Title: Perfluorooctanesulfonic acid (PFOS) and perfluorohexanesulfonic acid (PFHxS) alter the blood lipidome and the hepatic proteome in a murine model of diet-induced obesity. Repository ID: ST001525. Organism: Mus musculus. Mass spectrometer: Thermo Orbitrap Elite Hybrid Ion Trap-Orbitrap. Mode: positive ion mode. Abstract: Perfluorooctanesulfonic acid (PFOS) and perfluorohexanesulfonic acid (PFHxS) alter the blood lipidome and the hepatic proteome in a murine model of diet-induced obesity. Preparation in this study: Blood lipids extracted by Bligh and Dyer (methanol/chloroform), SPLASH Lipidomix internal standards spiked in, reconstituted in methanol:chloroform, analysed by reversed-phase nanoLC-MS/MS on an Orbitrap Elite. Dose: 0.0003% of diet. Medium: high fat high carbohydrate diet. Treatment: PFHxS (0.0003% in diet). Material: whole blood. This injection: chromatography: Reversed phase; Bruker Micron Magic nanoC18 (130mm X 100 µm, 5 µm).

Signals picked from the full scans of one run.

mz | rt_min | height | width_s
712.127 | 39.45 | 1.6e3 | 43
383.204 | 39.57 | 1.3e4 | 14
417.017 | 39.57 | 2.3e3 | 32
406.350 | 39.57 | 8.5e2 | 24
355.413 | 39.64 | 1.2e3 | 22
354.675 | 39.69 | 1.2e3 | 40
355.421 | 39.74 | 1.5e3 | 22
437.326 | 39.74 | 1.0e3 | 25
487.360 | 39.74 | 8.6e2 | 55
364.261 | 39.78 | 1.1e3 | 90
354.800 | 39.78 | 8.0e2 | 18
786.599 | 39.80 | 1.3e4 | 93
702.211 | 39.80 | 1.3e4 | 12
520.339 | 39.80 | 1.2e4 | 32
471.060 | 39.80 | 1.2e4 | 22
636.129 | 39.80 | 1.1e4 | 62
545.342 | 39.80 | 1.0e4 | 28
637.126 | 39.80 | 7.7e3 | 22
851.250 | 39.80 | 7.3e3 | 12
618.136 | 39.80 | 7.1e3 | 54
426.359 | 39.80 | 6.9e3 | 76
719.404 | 39.80 | 6.9e3 | 12
675.378 | 39.80 | 6.7e3 | 12
631.352 | 39.80 | 6.6e3 | 16
1041.266 | 39.80 | 5.8e3 | 12
763.430 | 39.80 | 5.3e3 | 8
402.358 | 39.80 | 5.0e3 | 72
526.328 | 39.80 | 4.1e3 | 53
475.039 | 39.80 | 3.8e3 | 42
461.950 | 39.80 | 3.6e3 | 66
969.246 | 39.80 | 3.3e3 | 12
639.105 | 39.80 | 3.3e3 | 18
603.156 | 39.80 | 3.2e3 | 42
587.326 | 39.80 | 3.2e3 | 18
502.329 | 39.80 | 3.1e3 | 41
779.228 | 39.80 | 3.0e3 | 12
856.567 | 39.80 | 2.9e3 | 14
753.611 | 39.80 | 2.9e3 | 12
439.125 | 39.80 | 2.8e3 | 58
853.247 | 39.80 | 2.8e3 | 12
621.076 | 39.80 | 2.8e3 | 15
620.096 | 39.80 | 2.6e3 | 53
857.545 | 39.80 | 2.6e3 | 15
786.519 | 39.80 | 2.6e3 | 18
835.501 | 39.80 | 2.5e3 | 21
640.071 | 39.80 | 2.4e3 | 44
835.603 | 39.80 | 2.3e3 | 16
401.346 | 39.80 | 2.2e3 | 66
763.593 | 39.80 | 1.9e3 | 82
493.386 | 39.80 | 1.9e3 | 44
700.453 | 39.80 | 1.8e3 | 34
501.107 | 39.80 | 1.7e3 | 21
599.503 | 39.80 | 1.6e3 | 81
603.533 | 39.80 | 1.6e3 | 44
575.104 | 39.80 | 1.6e3 | 50
623.092 | 39.80 | 1.6e3 | 14
387.290 | 39.80 | 1.5e3 | 19
381.298 | 39.95 | 1.0e3 | 30
383.101 | 39.95 | 9.1e2 | 31
769.492 | 39.99 | 4.1e3 | 24
791.474 | 39.99 | 2.8e3 | 18
813.519 | 39.99 | 2.8e3 | 18
397.078 | 40.01 | 7.2e3 | 47
703.422 | 40.01 | 4.1e3 | 23
725.466 | 40.01 | 3.8e3 | 25
747.448 | 40.01 | 3.7e3 | 23
354.338 | 40.01 | 3.0e3 | 93
742.492 | 40.01 | 2.6e3 | 19
698.467 | 40.01 | 1.4e3 | 13
389.305 | 40.01 | 1.3e3 | 15
354.737 | 40.01 | 1.2e3 | 17
538.161 | 40.01 | 1.1e3 | 9
473.344 | 40.01 | 1.1e3 | 13
659.395 | 40.05 | 2.9e3 | 13
415.357 | 40.05 | 1.2e3 | 67
355.492 | 40.05 | 1.0e3 | 15
355.537 | 40.05 | 1.0e3 | 47
615.369 | 40.09 | 2.4e3 | 13
813.618 | 40.09 | 1.1e3 | 12
929.223 | 40.23 | 2.4e4 | 18
707.167 | 40.23 | 2.4e4 | 18
998.287 | 40.23 | 2.2e4 | 18
531.406 | 40.23 | 1.9e4 | 18
781.185 | 40.23 | 1.6e4 | 18
1004.243 | 40.23 | 1.6e4 | 18
1003.242 | 40.23 | 1.6e4 | 18
651.143 | 40.23 | 1.5e4 | 18
521.117 | 40.23 | 1.4e4 | 33
873.200 | 40.23 | 1.3e4 | 13
579.105 | 40.23 | 1.1e4 | 18
776.231 | 40.23 | 1.0e4 | 18
623.039 | 40.23 | 9.9e3 | 26
725.161 | 40.23 | 9.4e3 | 13
850.249 | 40.23 | 9.3e3 | 18
855.204 | 40.23 | 9.2e3 | 18
637.107 | 40.23 | 8.8e3 | 26
948.219 | 40.23 | 8.4e3 | 18
403.981 | 40.23 | 6.5e3 | 115
1147.324 | 40.23 | 6.4e3 | 18
507.100 | 40.23 | 6.2e3 | 18
